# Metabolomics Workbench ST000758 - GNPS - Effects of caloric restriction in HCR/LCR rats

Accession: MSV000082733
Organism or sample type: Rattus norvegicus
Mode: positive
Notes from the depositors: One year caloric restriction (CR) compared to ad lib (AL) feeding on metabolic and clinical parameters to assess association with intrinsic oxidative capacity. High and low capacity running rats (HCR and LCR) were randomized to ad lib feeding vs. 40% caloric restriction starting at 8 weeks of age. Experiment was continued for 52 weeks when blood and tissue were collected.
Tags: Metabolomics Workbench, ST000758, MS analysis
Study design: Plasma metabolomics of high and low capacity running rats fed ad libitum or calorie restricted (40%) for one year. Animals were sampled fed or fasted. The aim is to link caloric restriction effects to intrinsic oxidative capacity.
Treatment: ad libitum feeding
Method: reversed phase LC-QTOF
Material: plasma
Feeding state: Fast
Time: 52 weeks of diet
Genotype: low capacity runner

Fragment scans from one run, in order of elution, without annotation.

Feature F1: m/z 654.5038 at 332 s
> 33 %: 369.3486 / 461.4350 / 581.2358 / 637.3005
8–33 %: 367.3374 / 370.3503 / 525.1771 / 527.4468 / 594.4415 / 619.4781 / 619.5161 / 636.4673 / 637.4561
≤ 8 %: 217.2077 / 269.1001 / 397.3871 / 485.4356 / 601.4428 / 637.3812 / 637.4720

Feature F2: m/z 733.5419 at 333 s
> 33 %: 733.5399
8–33 %: 383.3307
≤ 8 %: 184.0744 / 185.0770 / 186.0817 / 329.1663 / 365.1801 / 365.2094 / 369.3454 / 370.3576 / 384.3279 / 385.3246 / 673.4556 / 697.5087 / 698.4944 / 711.5240 / 715.5398

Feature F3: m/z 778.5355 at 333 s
> 33 %: 778.5375
8–33 %: 184.0732 / 281.0506 / 341.0185 / 343.0127 / 355.0692 / 356.0699 / 357.0667 / 371.1012 / 372.0995 / 373.0992 / 429.0906 / 431.0841 / 445.1169 / 447.1190 / 505.1020 / 743.1866
≤ 8 %: 266.9987 / 268.9919 / 283.0488 / 297.0811 / 299.0724 / 342.0186 / 430.0883 / 446.1198 / 503.1060 / 504.1068 / 521.1385

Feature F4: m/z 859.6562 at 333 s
> 33 %: 859.6560
8–33 %: 184.0726 / 413.2640
≤ 8 %: 369.3456 / 469.3235 / 469.3663 / 560.3161 / 806.5898 / 824.5592 / 841.5630 / 841.6343

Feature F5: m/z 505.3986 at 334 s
> 33 %: 59.0633 / 470.3658
8–33 %: 117.0360 / 209.0795 / 259.1652 / 488.3368

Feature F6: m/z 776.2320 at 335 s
> 33 %: 355.0689 / 371.1005 / 776.2306
8–33 %: 281.0497 / 341.0166 / 429.0875 / 445.1186 / 503.1036 / 741.1944
≤ 8 %: 223.0636 / 266.9976 / 285.0084 / 297.0819 / 299.0609 / 359.0300 / 389.1093 / 415.0382 / 519.1414 / 593.4503 / 717.4434

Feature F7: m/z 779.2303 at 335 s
> 33 %: 779.2222
8–33 %: 356.0711 / 357.0654 / 372.1005 / 373.0996 / 744.1929
≤ 8 %: 224.0652 / 281.0530 / 283.0479 / 298.0851 / 341.0150 / 342.0186 / 343.0173 / 355.0690 / 358.0652 / 371.1002 / 374.1000 / 429.0887 / 430.0893 / 431.0839 / 432.0837 / 446.1217 / 447.1168 / 448.1205 / 504.1054 / 505.0998 / 506.1069 / 522.1256

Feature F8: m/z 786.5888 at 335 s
> 33 %: 369.3499 / 786.5824
8–33 %: 367.3349 / 751.5361 / 768.5684
≤ 8 %: 184.0732 / 365.1924 / 370.3462 / 371.3685 / 383.2062 / 385.3511 / 607.4844 / 733.5124 / 733.5344 / 769.5483

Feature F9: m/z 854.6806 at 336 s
> 33 %: 836.6040
8–33 %: 184.0732 / 391.2829 / 447.3433
≤ 8 %: 429.3649

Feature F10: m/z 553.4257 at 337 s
> 33 %: 553.4337
8–33 %: 167.0819 / 185.0912 / 369.3541 / 535.4231
≤ 8 %: 133.0992 / 135.1181 / 149.0691 / 184.0685 / 233.2241 / 328.0931 / 370.3502 / 384.1393 / 440.1928 / 493.7600 / 536.4891

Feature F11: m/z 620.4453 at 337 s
> 33 %: 369.3542 / 620.4367
8–33 %: 367.3391 / 370.3581 / 371.3518 / 525.2120
≤ 8 %: 104.1018 / 161.1327 / 191.0877 / 201.1612 / 215.1811 / 230.2410 / 230.2513 / 251.0917 / 371.3645 / 525.2405 / 537.2651 / 542.4167 / 555.2543 / 555.2768 / 560.4269 / 603.4532

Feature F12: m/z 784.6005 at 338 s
> 33 %: 367.3358 / 369.3506 / 605.4747 / 766.5706
8–33 %: 184.0734 / 219.1736 / 293.2120 / 363.1791 / 383.3334 / 749.5262 / 749.5477 / 767.5444 / 767.5906
≤ 8 %: 259.2444 / 368.1862 / 371.3564 / 381.1852 / 385.3430 / 399.2016 / 451.2681 / 467.3727 / 482.3771 / 577.4379 / 731.5262 / 749.5749

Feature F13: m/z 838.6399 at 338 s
> 33 %: 184.0742 / 820.6142
8–33 %: 431.3463 / 780.5468 / 803.6055 / 820.5617 / 826.5879
≤ 8 %: 369.3500 / 578.5226 / 631.5048 / 790.5067 / 800.5930 / 802.6588 / 806.5385 / 809.5854 / 810.5963 / 821.5617 / 821.6107 / 827.5973 / 828.5983

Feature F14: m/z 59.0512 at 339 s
> 33 %: 59.0534 / 59.0642
8–33 %: 59.0733
≤ 8 %: 58.8867

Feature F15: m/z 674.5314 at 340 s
> 33 %: 337.2738 / 639.4963 / 674.5235
8–33 %: 285.2187 / 339.2858 / 359.2603 / 369.3512 / 370.3572 / 621.4885
≤ 8 %: 265.1912 / 267.2116 / 283.2017 / 371.3588 / 570.4370 / 614.4661 / 657.4876

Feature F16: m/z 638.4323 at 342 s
> 33 %: 621.3070 / 638.4322
8–33 %: 88.1135 / 509.1834 / 565.2440
≤ 8 %: 335.1742 / 369.3495 / 453.1189 / 585.4896 / 603.4922

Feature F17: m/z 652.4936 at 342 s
> 33 %: 369.3502 / 599.4957 / 617.5110
8–33 %: 102.1288 / 335.2556 / 339.2871 / 635.3568
≤ 8 %: 243.2096 / 261.2225 / 337.2672 / 367.3348

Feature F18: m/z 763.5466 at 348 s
> 33 %: 705.5789 / 763.5558
8–33 %: 184.0735 / 704.5729 / 725.5491 / 733.5358
≤ 8 %: 185.0786 / 219.1749 / 580.5067 / 666.4711 / 703.5760 / 728.5469

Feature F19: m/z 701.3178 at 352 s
> 33 %: 184.0717 / 383.3303 / 666.5122
8–33 %: 338.2665 / 340.2875 / 370.3670 / 384.3299 / 683.5529 / 684.4783 / 684.5189
≤ 8 %: 369.3388

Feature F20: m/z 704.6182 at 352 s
> 33 %: 184.0734 / 185.0764
8–33 %: 686.5646
≤ 8 %: 125.0004 / 702.3154

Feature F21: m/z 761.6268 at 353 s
> 33 %: 703.5724
8–33 %: 184.0730 / 761.6166

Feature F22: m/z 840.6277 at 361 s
> 33 %: 822.5980
8–33 %: 184.0729 / 782.5651
≤ 8 %: 808.5795

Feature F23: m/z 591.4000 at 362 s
> 33 %: 591.4078
8–33 %: 370.3568 / 573.4866
≤ 8 %: 205.0838 / 223.0580 / 243.2122 / 261.2196 / 313.2737 / 335.2589 / 369.3487 / 383.3314 / 384.3697 / 550.3880 / 556.4440

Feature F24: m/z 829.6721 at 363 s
> 33 %: 829.6760
8–33 %: 184.0739 / 811.6016
≤ 8 %: 369.3539 / 370.3546 / 646.4865 / 770.4828 / 794.5671 / 812.5719

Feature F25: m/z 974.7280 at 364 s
> 33 %: 974.7191
8–33 %: 921.6794 / 939.6818
≤ 8 %: 293.2123 / 313.2779 / 369.3523 / 489.3217 / 573.4908 / 589.4800 / 605.4839 / 611.4669 / 613.4830 / 627.4639 / 629.4810 / 631.4835 / 683.4432 / 751.5706 / 779.5579 / 781.5554 / 797.5523 / 823.6291 / 839.6010 / 903.6356 / 903.6784 / 914.6254 / 939.5902 / 956.6995 / 957.7347

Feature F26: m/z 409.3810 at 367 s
> 33 %: 149.0238 / 150.0268 / 392.2874 / 409.3806
8–33 %: 167.0325 / 280.1605
≤ 8 %: 113.1374 / 137.1346 / 167.0655 / 168.0388 / 203.1819 / 279.1572

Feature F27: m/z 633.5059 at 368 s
> 33 %: 615.4972 / 633.5032
8–33 %: 277.2154 / 339.2897 / 351.2521 / 369.3548 / 370.3577
≤ 8 %: 179.1443 / 383.3222

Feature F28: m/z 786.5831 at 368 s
> 33 %: 369.3516 / 786.5887
8–33 %: 367.3372 / 769.5466
≤ 8 %: 184.0723 / 365.1956 / 385.3445 / 701.5543 / 715.5278 / 751.5450

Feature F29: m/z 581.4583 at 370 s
> 33 %: 519.4761 / 564.4955
8–33 %: 463.4127 / 547.4689
≤ 8 %: 277.1801 / 369.3486 / 529.4634 / 581.4600

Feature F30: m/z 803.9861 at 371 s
> 33 %: 184.0730 / 782.5671 / 783.5692
8–33 %: 784.5725
≤ 8 %: 369.3499 / 370.3568 / 621.4857 / 745.4733

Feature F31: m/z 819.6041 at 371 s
> 33 %: 184.0732 / 732.5508
8–33 %: 369.3487 / 370.3560 / 429.2371 / 518.3287 / 580.5511 / 717.5991 / 718.5772 / 760.5795 / 761.5745 / 784.5577 / 784.5903 / 802.5542 / 806.5612 / 807.5593
≤ 8 %: 369.3693 / 462.2201 / 506.3885 / 550.3508 / 574.5054 / 579.5340 / 673.5151 / 718.6095 / 775.5698 / 784.5247 / 801.6039 / 808.5478

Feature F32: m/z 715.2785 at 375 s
> 33 %: 369.3513 / 370.3540 / 383.3416 / 697.4928
8–33 %: 184.0684 / 184.0784 / 367.3197 / 367.3359 / 383.3083 / 655.4763 / 680.4504 / 697.5367
≤ 8 %: 173.1326 / 397.3458

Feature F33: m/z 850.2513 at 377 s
> 33 %: 355.0685 / 850.2488
8–33 %: 341.0157 / 371.0995 / 429.0872 / 445.1193 / 782.5704 / 815.2111
≤ 8 %: 184.0731 / 221.0814 / 223.0636 / 267.0009 / 281.0487 / 297.0797 / 299.0610 / 415.0405 / 503.1059 / 519.1389 / 577.1238 / 577.5137 / 790.4977 / 799.1886 / 832.5793 / 833.6007 / 847.5107

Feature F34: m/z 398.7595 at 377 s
> 33 %: 319.1931
8–33 %: 337.2048 / 398.7629

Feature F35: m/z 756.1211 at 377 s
> 33 %: 184.0736 / 367.3335 / 369.3517 / 370.3579
8–33 %: 124.9992 / 185.0730 / 351.2084 / 368.3401 / 720.5468
≤ 8 %: 133.1026 / 236.2448 / 353.2198 / 721.5823

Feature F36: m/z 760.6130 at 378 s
> 33 %: 184.0735 / 185.0764
8–33 %: 186.0780 / 758.1337
≤ 8 %: 125.0006

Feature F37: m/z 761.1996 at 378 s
> 33 %: 184.0739
8–33 %: 185.0769 / 186.0780

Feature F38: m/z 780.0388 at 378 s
> 33 %: 184.0734 / 758.5665 / 759.5689 / 760.5728
≤ 8 %: 185.0767 / 721.4715

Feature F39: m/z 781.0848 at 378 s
> 33 %: 184.0737 / 758.5701 / 759.5689 / 760.5727 / 761.5765
8–33 %: 185.0755 / 597.4861 / 598.4883 / 721.4800 / 722.4791
≤ 8 %: 146.9814 / 186.0784 / 579.5397 / 762.6008

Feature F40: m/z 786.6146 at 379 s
> 33 %: 184.0729 / 369.3508
8–33 %: 185.0757 / 186.0774
≤ 8 %: 367.3350 / 751.5462 / 769.5491

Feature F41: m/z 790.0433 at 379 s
> 33 %: 790.0418
8–33 %: 369.3513 / 370.3524 / 478.3293 / 502.3264
≤ 8 %: 135.1177 / 184.0733 / 349.2024 / 371.3589 / 386.2188 / 479.3293 / 503.3336 / 526.3287 / 527.3150 / 575.5099 / 599.4967 / 637.9127 / 661.9231 / 688.2695 / 736.5539 / 754.5773 / 755.5723 / 758.5680 / 759.5892 / 760.5848 / 762.4509 / 773.4935 / 782.5644

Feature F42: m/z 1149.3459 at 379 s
> 33 %: 758.5655 / 782.5648
8–33 %: 759.5729 / 1149.3291
≤ 8 %: 184.0733 / 780.5500 / 781.5533 / 783.5702

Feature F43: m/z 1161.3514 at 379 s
> 33 %: 758.5658 / 782.5675
8–33 %: 184.0742 / 759.5707 / 780.5523 / 781.5499 / 783.5676 / 1161.3365
≤ 8 %: 784.5837 / 804.5479 / 806.5652

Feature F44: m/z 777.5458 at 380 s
> 33 %: 777.5399
8–33 %: 478.3279 / 502.3281
≤ 8 %: 184.0735 / 369.3523 / 370.3460 / 409.2483 / 443.2545 / 478.2543 / 490.2924 / 502.2682 / 503.3364 / 575.5002 / 616.5035 / 637.4249 / 640.2740 / 649.4219 / 664.2577 / 737.4516 / 742.5690 / 758.5620 / 759.5810 / 760.5438 / 760.5745 / 760.6018 / 761.5870 / 775.0413 / 775.0809

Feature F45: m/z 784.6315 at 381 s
> 33 %: 184.0734
8–33 %: 185.0757 / 782.0626
≤ 8 %: 125.0001 / 186.0776 / 369.3501 / 522.3516

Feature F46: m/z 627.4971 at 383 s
> 33 %: 369.3511 / 370.3543

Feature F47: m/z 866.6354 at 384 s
> 33 %: 808.5809 / 866.6313
8–33 %: 184.0735

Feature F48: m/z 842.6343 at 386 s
> 33 %: 784.5800 / 842.6263
8–33 %: 184.0729

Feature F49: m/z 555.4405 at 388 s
> 33 %: 369.3522
8–33 %: 538.4191
≤ 8 %: 137.0660 / 257.2211 / 370.3660

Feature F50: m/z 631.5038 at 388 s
> 33 %: 631.4949
8–33 %: 59.0633 / 369.3547 / 370.3538
≤ 8 %: 147.1185 / 150.1391 / 161.1330 / 175.1467 / 234.2281 / 263.0890 / 313.2905 / 368.3350 / 383.3443 / 527.4774 / 595.5487 / 613.5031

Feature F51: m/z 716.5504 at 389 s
> 33 %: 716.5538
8–33 %: 184.0734 / 575.5012
≤ 8 %: 367.3389 / 369.3509 / 370.3528 / 383.3322 / 384.3412
